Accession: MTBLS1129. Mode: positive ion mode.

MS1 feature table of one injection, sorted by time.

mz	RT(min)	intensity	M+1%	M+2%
858.209	3.35	3.3e3	-	-
715.508	3.35	2.9e3	71	-
858.410	3.35	4.2e3	-	-
715.345	3.35	3.0e3	109	-
858.812	3.35	2.8e3	-	-
693.835	3.36	2.9e3	-	-
846.272	3.36	2.8e3	-	-
578.648	3.36	2.7e3	96	-
833.598	3.36	2.3e3	-	-
832.797	3.36	1.0e4	9	-
833.000	3.36	9.3e3	-	-
694.170	3.36	7.6e3	-	-
833.200	3.36	6.2e3	-	-
833.399	3.36	4.2e3	-	-
832.399	3.36	4.0e3	-	-
840.591	3.36	2.7e3	-	-
840.385	3.36	2.4e3	-	-
220.026	3.36	2.4e3	-	-
840.185	3.36	2.2e3	-	-
840.787	3.36	2.0e3	-	-
693.998	3.37	5.6e3	113	-
694.505	3.37	3.9e3	-	-
239.966	3.37	1.2e4	-	-
942.390	3.37	8.5e3	84	-
832.602	3.37	7.8e3	-	-
257.138	3.37	5.4e3	-	-
594.545	3.37	4.3e3	36	-
169.046	3.38	7.0e3	-	-
641.580	3.38	3.9e3	75	-
641.250	3.38	3.9e3	95	-
594.296	3.38	3.1e3	99	-
940.069	3.38	2.5e3	-	-
258.136	3.38	2.2e3	-	-
266.174	3.38	5.7e3	-	-
940.183	3.38	2.6e3	-	-
341.131	3.39	3.5e3	-	-
145.001	3.39	2.6e3	-	-
726.915	3.39	4.0e3	-	-
566.562	3.39	2.3e3	-	-
998.753	3.39	2.0e3	-	-
